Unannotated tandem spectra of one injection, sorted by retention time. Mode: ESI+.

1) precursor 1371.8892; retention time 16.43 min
productMz = { 159.9407, 200.8095, 218.7556, 691.4399, 692.4421, 1087.6498, 1310.8381, 1371.8881 };
relInt = { 12, 11, 13, 49, 12, 19, 13, 1000 };

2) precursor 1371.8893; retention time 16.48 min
productMz = { 116.9265, 284.9820, 459.9059, 481.3197, 598.6894, 691.4390, 703.4412, 899.7137, 1088.6578, 1371.8890 };
relInt = { 12, 15, 15, 19, 16, 63, 66, 17, 20, 1000 };

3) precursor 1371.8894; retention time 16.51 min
productMz = { 326.2132, 533.1349, 588.7003, 598.1981, 691.4382, 704.4481, 764.0930, 1087.6527, 1371.8875 };
relInt = { 13, 14, 15, 17, 48, 18, 13, 20, 1000 };

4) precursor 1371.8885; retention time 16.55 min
productMz = { 98.9036, 105.8736, 304.7212, 691.4446, 692.1526, 703.4481, 1211.7822, 1291.5149, 1297.7357, 1371.8910 };
relInt = { 21, 19, 23, 32, 23, 46, 27, 25, 31, 1000 };

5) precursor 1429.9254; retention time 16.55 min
productMz = { 126.0156, 481.1844, 717.4484, 1371.8778, 1429.9255 };
relInt = { 25, 22, 24, 43, 1000 };

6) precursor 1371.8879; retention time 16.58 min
productMz = { 223.1692, 228.8319, 249.8107, 309.0185, 401.9070, 689.2300, 691.4395, 869.8156, 916.8723, 1047.3373, 1087.6482, 1162.1704, 1330.0018, 1371.8879 };
relInt = { 25, 20, 22, 25, 23, 24, 32, 23, 23, 24, 32, 27, 27, 1000 };

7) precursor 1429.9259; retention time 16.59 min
productMz = { 111.0579, 203.0757, 239.0920, 275.9440, 451.7039, 451.7751, 495.3282, 596.0649, 717.4523, 928.3727, 1011.1597, 1429.9277 };
relInt = { 22, 23, 23, 32, 28, 21, 33, 27, 36, 34, 34, 1000 };

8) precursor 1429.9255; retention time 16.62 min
productMz = { 205.0455, 213.8887, 336.1245, 717.4622, 931.5074, 1145.6869, 1429.9283 };
relInt = { 15, 14, 15, 24, 16, 27, 1000 };

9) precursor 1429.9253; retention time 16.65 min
productMz = { 181.9800, 222.2640, 304.9878, 358.8248, 411.7671, 495.3297, 673.4571, 692.2509, 717.4573, 752.6819, 760.2421, 872.8445, 1092.9261, 1109.2803, 1367.9159, 1424.4760, 1429.9290 };
relInt = { 20, 18, 18, 23, 23, 25, 22, 19, 42, 25, 20, 20, 22, 24, 27, 22, 1000 };

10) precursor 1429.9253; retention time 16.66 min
productMz = { 463.8106, 495.3274, 1098.6772, 1368.9116, 1429.9401 };
relInt = { 70, 98, 90, 101, 1000 };

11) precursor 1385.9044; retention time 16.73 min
productMz = { 290.7769, 308.2614, 363.3412, 796.1318, 915.5600, 1174.6882, 1385.9004 };
relInt = { 66, 58, 72, 62, 59, 62, 1000 };

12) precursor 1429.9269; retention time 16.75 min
productMz = { 107.9675, 134.0694, 136.9116, 193.9598, 351.4129, 361.9640, 438.0207, 495.3299, 632.8362, 673.4705, 717.4534, 1368.9459, 1377.2450, 1392.2007, 1429.9293 };
relInt = { 17, 15, 14, 15, 15, 15, 17, 22, 19, 16, 21, 23, 17, 17, 1000 };

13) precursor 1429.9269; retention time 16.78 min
productMz = { 113.1206, 152.8651, 190.9018, 317.8096, 495.3264, 622.4092, 673.4727, 717.4599, 1145.6771, 1368.9269, 1429.9283 };
relInt = { 22, 21, 21, 21, 28, 28, 34, 50, 31, 44, 1000 };

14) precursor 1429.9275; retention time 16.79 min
productMz = { 164.8371, 365.6621, 473.0051, 696.8880, 1148.6759, 1267.9855, 1429.9414 };
relInt = { 92, 96, 111, 103, 118, 112, 1000 };

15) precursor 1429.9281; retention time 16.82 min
productMz = { 125.8854, 176.8059, 425.6609, 735.4713, 1146.6820, 1429.9304 };
relInt = { 28, 25, 27, 37, 41, 1000 };

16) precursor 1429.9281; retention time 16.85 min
productMz = { 109.0056, 145.8165, 147.8357, 311.3133, 329.9235, 351.6806, 1183.1807, 1294.6959, 1429.9298 };
relInt = { 38, 35, 39, 36, 42, 37, 51, 43, 1000 };

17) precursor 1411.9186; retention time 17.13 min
productMz = { 105.8962, 167.0062, 169.1257, 298.6810, 717.4453, 760.8456, 1411.9127 };
relInt = { 50, 57, 52, 60, 81, 74, 1000 };

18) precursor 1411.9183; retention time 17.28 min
productMz = { 201.9205, 511.8985, 649.4244, 717.4531, 764.2906, 1411.9147 };
relInt = { 29, 31, 38, 176, 32, 1000 };

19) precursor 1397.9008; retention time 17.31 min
productMz = { 129.9713, 178.1998, 357.7314, 406.2319, 463.2795, 504.5182, 523.2313, 1397.8997 };
relInt = { 49, 52, 51, 49, 66, 55, 52, 1000 };

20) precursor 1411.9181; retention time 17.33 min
productMz = { 110.8517, 119.1189, 123.9004, 171.8338, 305.0851, 316.3496, 438.8465, 557.7054, 580.7818, 603.7404, 628.4570, 631.8251, 717.4514, 718.4506, 810.7610, 1085.0590, 1370.2668, 1411.9169 };
relInt = { 24, 25, 25, 22, 32, 27, 27, 27, 28, 27, 29, 27, 153, 30, 29, 36, 28, 1000 };

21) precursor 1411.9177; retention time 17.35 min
productMz = { 186.0439, 261.8631, 378.0919, 579.9877, 618.7118, 717.4567, 718.4587, 1411.9115 };
relInt = { 96, 98, 121, 109, 114, 150, 127, 1000 };

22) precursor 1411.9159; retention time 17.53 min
productMz = { 197.8752, 320.7489, 703.4462, 718.4537, 1411.9175 };
relInt = { 62, 64, 62, 67, 1000 };

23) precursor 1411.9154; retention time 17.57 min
productMz = { 287.3220, 434.4917, 717.4478, 1193.8811, 1411.9170 };
relInt = { 61, 62, 231, 89, 1000 };

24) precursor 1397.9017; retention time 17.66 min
productMz = { 136.1092, 187.2260, 260.2635, 462.5141, 476.3077, 498.9706, 641.9988, 646.2455, 703.4426, 704.4349, 715.4139, 717.4555, 718.4552, 1397.9017 };
relInt = { 53, 52, 55, 56, 57, 59, 59, 77, 97, 95, 59, 90, 64, 1000 };

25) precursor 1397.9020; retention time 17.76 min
productMz = { 110.0530, 220.0778, 302.2292, 372.0161, 713.9854, 746.1736, 1397.8992 };
relInt = { 41, 39, 38, 40, 53, 48, 1000 };

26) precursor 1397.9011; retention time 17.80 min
productMz = { 112.0409, 271.2945, 695.8434, 1397.9011 };
relInt = { 44, 72, 53, 1000 };

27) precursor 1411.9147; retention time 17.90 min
productMz = { 107.9064, 271.8067, 395.2016, 597.3763, 717.4547, 775.4153, 844.8231, 847.6804, 1411.9141 };
relInt = { 48, 49, 59, 64, 70, 61, 76, 66, 1000 };

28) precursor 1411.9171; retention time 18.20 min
productMz = { 128.0500, 174.0533, 180.0881, 633.7632, 717.4533, 1280.5016, 1411.9166 };
relInt = { 99, 88, 100, 109, 120, 114, 1000 };

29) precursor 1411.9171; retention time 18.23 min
productMz = { 141.1017, 431.8845, 645.8010, 717.4530, 1342.0884, 1411.9172 };
relInt = { 26, 26, 29, 100, 31, 1000 };

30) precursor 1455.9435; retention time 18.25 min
productMz = { 111.9263, 455.2655, 551.2466, 1140.7993, 1370.6426, 1441.2253, 1455.9525 };
relInt = { 73, 83, 86, 94, 90, 107, 1000 };

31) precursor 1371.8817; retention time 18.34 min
productMz = { 99.0398, 108.0408, 110.0096, 175.9099, 178.8367, 466.8271, 575.4301, 603.5438, 644.1095, 777.9940, 1371.8865 };
relInt = { 53, 54, 58, 62, 59, 64, 60, 74, 65, 69, 1000 };

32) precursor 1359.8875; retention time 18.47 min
productMz = { 534.1787, 691.4321, 692.4310, 855.8175, 1293.2544, 1359.8824 };
relInt = { 111, 196, 126, 102, 122, 1000 };

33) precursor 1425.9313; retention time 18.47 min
productMz = { 268.1784, 294.9040, 422.3200, 635.5402, 717.4545, 1425.9377 };
relInt = { 50, 54, 50, 51, 64, 1000 };

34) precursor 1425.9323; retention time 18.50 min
productMz = { 191.9340, 196.9066, 403.3314, 475.1928, 505.4769, 549.5199, 750.9210, 1052.2290, 1425.9449 };
relInt = { 52, 51, 54, 50, 54, 52, 51, 51, 1000 };

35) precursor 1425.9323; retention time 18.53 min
productMz = { 106.8616, 124.9103, 224.9503, 249.1608, 360.7835, 474.3094, 770.5049, 785.7153, 1425.9390 };
relInt = { 35, 34, 45, 45, 42, 45, 40, 41, 1000 };

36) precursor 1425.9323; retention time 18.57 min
productMz = { 167.9104, 270.9283, 532.7220, 626.4923, 652.8550, 717.4479, 732.4756, 1425.9404 };
relInt = { 43, 42, 46, 43, 49, 62, 51, 1000 };

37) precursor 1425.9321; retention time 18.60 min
productMz = { 131.0753, 306.8962, 573.4341, 681.4171, 1060.4680, 1425.9384 };
relInt = { 39, 31, 37, 36, 43, 1000 };

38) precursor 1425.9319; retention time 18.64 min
productMz = { 121.0936, 160.0122, 232.8637, 344.8329, 394.2886, 535.8727, 717.7827, 731.4675, 1425.9395 };
relInt = { 34, 36, 35, 36, 37, 40, 40, 70, 1000 };

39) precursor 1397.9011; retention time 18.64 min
productMz = { 271.0135, 343.7492, 538.4023, 717.4519, 966.3105, 1397.9006 };
relInt = { 55, 55, 62, 71, 63, 1000 };

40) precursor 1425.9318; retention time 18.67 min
productMz = { 173.0825, 205.2621, 582.8883, 608.7355, 674.0344, 717.4651, 731.4714, 892.3626, 933.3302, 988.0007, 1161.7708, 1359.8807, 1377.4918, 1425.9387 };
relInt = { 29, 22, 29, 25, 26, 27, 30, 25, 26, 34, 30, 35, 26, 1000 };

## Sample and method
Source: Theonella swinhoei
Acquired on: Q Exactive
Preparation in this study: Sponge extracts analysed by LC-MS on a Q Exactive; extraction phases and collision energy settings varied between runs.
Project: Theonella swinhoei (white chemotype)
Repository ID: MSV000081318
